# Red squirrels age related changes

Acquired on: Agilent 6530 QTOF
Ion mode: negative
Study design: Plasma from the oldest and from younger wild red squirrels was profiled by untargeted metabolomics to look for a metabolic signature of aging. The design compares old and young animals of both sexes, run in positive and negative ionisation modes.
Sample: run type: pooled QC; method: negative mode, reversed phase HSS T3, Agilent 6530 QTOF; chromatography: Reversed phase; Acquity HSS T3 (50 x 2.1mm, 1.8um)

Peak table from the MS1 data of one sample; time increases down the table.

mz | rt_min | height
269.839 | 15.41 | 1.4e3
409.222 | 15.43 | 2.1e3
199.133 | 15.44 | 2.2e3
146.939 | 15.46 | 1.3e3
510.251 | 15.49 | 3.9e3
207.099 | 15.50 | 1.3e3
689.302 | 15.51 | 3.1e3
269.138 | 15.51 | 1.7e3
242.945 | 15.52 | 1.8e3
288.620 | 15.52 | 1.7e3
134.868 | 15.53 | 1.6e3
129.128 | 15.53 | 1.3e3
305.160 | 15.55 | 1.9e3
271.157 | 15.56 | 1.6e3
391.211 | 15.60 | 4.3e3
253.107 | 15.60 | 1.7e3
381.184 | 15.61 | 2.2e3
313.119 | 15.61 | 2.0e3
173.118 | 15.61 | 6.6e3
201.145 | 15.64 | 1.4e3
229.145 | 15.65 | 2.0e3
269.838 | 15.66 | 1.4e3
359.185 | 15.67 | 2.4e3
523.255 | 15.67 | 1.7e3
207.931 | 15.69 | 1.3e3
227.128 | 15.71 | 4.2e3
533.238 | 15.71 | 1.4e3
547.219 | 15.72 | 1.9e3
429.196 | 15.72 | 1.3e3
357.155 | 15.75 | 2.3e3
514.283 | 15.76 | 7.1e3
441.176 | 15.76 | 3.8e3
453.213 | 15.76 | 3.1e3
265.852 | 15.77 | 1.8e3
313.119 | 15.79 | 3.7e3
401.215 | 15.79 | 1.8e3
387.202 | 15.79 | 1.5e3
221.843 | 15.81 | 1.6e3
291.066 | 15.81 | 5.1e3
411.237 | 15.83 | 1.7e3
317.161 | 15.84 | 2.5e3
429.198 | 15.86 | 1.7e3
217.865 | 15.88 | 1.5e3
275.093 | 15.89 | 1.3e3
187.134 | 15.90 | 5.3e3
272.169 | 15.91 | 1.5e3
253.144 | 15.92 | 5.5e3
509.241 | 15.92 | 5.3e3
273.077 | 15.92 | 1.3e3
535.252 | 15.93 | 1.6e3
242.947 | 15.94 | 1.5e3
453.213 | 15.96 | 4.3e3
429.203 | 15.97 | 1.5e3
146.939 | 15.97 | 1.4e3
687.286 | 15.99 | 1.7e3
271.835 | 15.99 | 1.3e3
530.279 | 16.01 | 3.1e3
689.303 | 16.02 | 2.1e3
331.156 | 16.02 | 2.6e3
377.218 | 16.02 | 1.7e3
685.271 | 16.02 | 1.3e3
511.255 | 16.03 | 7.7e3
226.144 | 16.03 | 2.7e3
243.076 | 16.05 | 5.0e3
321.094 | 16.05 | 1.6e3
263.071 | 16.05 | 1.4e3
371.243 | 16.05 | 1.4e3
329.161 | 16.06 | 5.6e3
393.225 | 16.06 | 1.8e3
167.107 | 16.06 | 1.7e3
315.078 | 16.06 | 1.4e3
221.095 | 16.06 | 1.3e3
507.225 | 16.07 | 2.3e3
469.208 | 16.08 | 5.1e3
413.216 | 16.10 | 1.3e3
413.212 | 16.12 | 1.3e3
401.217 | 16.15 | 1.8e3
545.204 | 16.16 | 3.5e3
534.238 | 16.17 | 1.4e3
257.175 | 16.18 | 6.3e3
533.237 | 16.18 | 4.1e3
511.458 | 16.19 | 1.2e3
514.280 | 16.20 | 5.1e3
529.298 | 16.20 | 1.7e3
515.282 | 16.20 | 1.3e3
427.197 | 16.21 | 6.0e3
565.263 | 16.21 | 1.8e3
257.819 | 16.22 | 2.8e3
507.224 | 16.25 | 1.8e3
495.258 | 16.27 | 1.9e3
493.243 | 16.27 | 1.2e3
345.228 | 16.28 | 1.9e3
242.944 | 16.28 | 1.6e3
669.278 | 16.28 | 1.4e3
401.218 | 16.30 | 3.3e3
272.186 | 16.31 | 1.3e3
527.274 | 16.36 | 1.4e3
775.679 | 16.39 | 2.7e3
689.303 | 16.39 | 2.3e3
571.219 | 16.39 | 1.4e3
491.230 | 16.41 | 1.4e3
509.247 | 16.42 | 3.2e3
207.931 | 16.46 | 1.2e3
497.275 | 16.47 | 1.4e3
431.193 | 16.48 | 1.7e3
493.245 | 16.49 | 3.1e3
535.256 | 16.50 | 1.9e3
513.189 | 16.50 | 1.7e3
242.949 | 16.50 | 1.4e3
523.217 | 16.51 | 4.4e3
134.890 | 16.51 | 1.5e3
187.134 | 16.52 | 6.6e3
415.197 | 16.53 | 2.4e3
415.200 | 16.54 | 2.5e3
221.844 | 16.54 | 1.3e3
102.956 | 16.55 | 2.2e3
275.167 | 16.56 | 2.9e3
509.270 | 16.56 | 1.4e3
514.284 | 16.59 | 3.1e3
242.946 | 16.59 | 1.8e3
269.839 | 16.60 | 1.5e3
530.279 | 16.61 | 3.9e3
427.197 | 16.62 | 3.3e3
431.175 | 16.62 | 1.5e3
413.216 | 16.64 | 1.5e3
134.891 | 16.65 | 1.4e3
509.262 | 16.67 | 1.7e3
415.197 | 16.67 | 4.1e3
217.865 | 16.69 | 1.3e3
646.323 | 16.70 | 2.2e3
321.168 | 16.71 | 1.9e3
242.945 | 16.72 | 1.8e3
229.144 | 16.72 | 4.7e3
365.232 | 16.74 | 1.2e3
239.129 | 16.75 | 6.7e3
509.270 | 16.76 | 2.0e3
207.931 | 16.76 | 1.5e3
495.260 | 16.77 | 2.2e3
399.233 | 16.77 | 1.6e3
347.173 | 16.80 | 1.5e3
405.211 | 16.81 | 1.4e3
637.359 | 16.82 | 5.0e3
345.228 | 16.82 | 1.5e3
547.220 | 16.84 | 2.2e3
255.160 | 16.87 | 7.4e3
257.175 | 16.88 | 2.7e3
507.226 | 16.88 | 2.1e3
493.245 | 16.89 | 3.2e3
333.206 | 16.90 | 2.3e3
455.229 | 16.92 | 5.8e3
653.354 | 16.92 | 1.2e3
509.268 | 16.93 | 3.3e3
429.206 | 16.96 | 1.3e3
479.153 | 16.99 | 1.6e3
411.165 | 17.00 | 7.3e3
401.137 | 17.00 | 2.7e3
687.359 | 17.00 | 1.5e3
379.154 | 17.01 | 2.0e3
347.172 | 17.02 | 1.8e3
231.158 | 17.02 | 1.4e3
511.258 | 17.02 | 2.5e3
530.279 | 17.02 | 1.8e3
277.107 | 17.02 | 1.4e3
248.958 | 17.02 | 1.2e3
329.176 | 17.04 | 2.7e3
242.946 | 17.04 | 1.8e3
637.360 | 17.05 | 1.5e3
335.222 | 17.07 | 1.8e3
407.280 | 17.07 | 1.4e3
498.289 | 17.08 | 3.1e3
327.217 | 17.08 | 1.4e3
279.867 | 17.08 | 1.3e3
413.217 | 17.10 | 2.8e3
239.128 | 17.10 | 2.6e3
186.121 | 17.10 | 1.8e3
405.213 | 17.10 | 1.7e3
495.260 | 17.11 | 2.3e3
209.834 | 17.12 | 1.5e3
253.109 | 17.12 | 1.3e3
201.149 | 17.13 | 3.1e3
269.839 | 17.13 | 1.5e3
339.215 | 17.13 | 1.4e3
493.244 | 17.14 | 3.1e3
507.224 | 17.17 | 1.9e3
345.208 | 17.17 | 1.3e3
333.207 | 17.17 | 2.2e3
330.239 | 17.20 | 1.6e3
402.250 | 17.22 | 2.1e3
215.164 | 17.22 | 2.3e3
190.927 | 17.22 | 1.7e3
274.184 | 17.22 | 1.3e3
426.068 | 17.22 | 1.3e3
323.184 | 17.23 | 4.7e3
359.171 | 17.23 | 2.3e3
134.891 | 17.28 | 1.6e3
242.947 | 17.28 | 1.6e3
514.281 | 17.29 | 4.0e3
331.187 | 17.29 | 1.9e3
511.260 | 17.31 | 1.6e3
513.273 | 17.32 | 4.1e3
